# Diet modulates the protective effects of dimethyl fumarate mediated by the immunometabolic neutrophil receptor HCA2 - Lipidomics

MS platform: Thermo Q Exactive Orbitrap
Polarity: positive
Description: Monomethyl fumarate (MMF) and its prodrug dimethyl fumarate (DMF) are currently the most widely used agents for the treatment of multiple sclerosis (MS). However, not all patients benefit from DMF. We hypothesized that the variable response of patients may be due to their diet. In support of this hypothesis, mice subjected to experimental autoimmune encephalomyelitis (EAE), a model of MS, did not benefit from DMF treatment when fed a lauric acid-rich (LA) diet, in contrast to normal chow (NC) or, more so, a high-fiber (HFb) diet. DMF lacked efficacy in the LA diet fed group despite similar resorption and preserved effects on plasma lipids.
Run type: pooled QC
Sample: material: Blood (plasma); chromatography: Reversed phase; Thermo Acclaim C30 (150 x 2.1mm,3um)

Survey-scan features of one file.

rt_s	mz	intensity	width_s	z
877	1173.9996	2.1e5	11	1
877	860.5755	1.6e5	9	1
877	754.6186	1.4e5	99	-
877	854.6619	1.3e5	15	-
877	569.4533	1.2e5	13	1
879	850.6674	1.6e6	25	1
879	1163.9771	1.4e6	10	1
879	667.5268	7.3e5	12	1
879	1228.0288	3.1e5	8	1
879	659.5006	2.7e5	12	1
879	339.2889	2.1e5	13	1
879	662.5719	1.9e5	10	1
879	656.5821	1.5e5	10	1
879	1179.9539	1.1e5	7	1
880	649.4799	2.4e6	13	1
880	774.6364	2.3e6	27	1
880	411.3465	1.6e6	10	1
880	439.3778	1.3e6	10	1
880	1254.0450	9.0e5	10	1
880	701.4938	2.4e5	10	1
882	1244.0241	3.3e6	11	1
882	670.5734	2.0e5	11	1
882	669.5770	1.6e5	9	-
882	1259.9998	1.1e5	5	-
884	824.5536	2.3e5	10	-
886	780.5897	1.4e6	13	1
886	802.5734	3.4e5	13	1
886	703.5476	2.2e5	19	1
886	1233.5616	1.5e5	22	-
888	828.6446	6.8e5	18	1
888	813.7474	6.5e5	17	-
888	1053.6438	4.8e5	18	1
888	798.6372	4.3e5	18	1
888	796.6179	4.2e5	23	1
888	563.4427	2.9e5	14	-
888	872.6501	2.7e5	23	1
888	794.6417	2.0e5	44	-
888	1033.6096	1.8e5	10	1
888	1202.6521	1.7e5	17	1
888	1165.5749	1.7e5	22	1
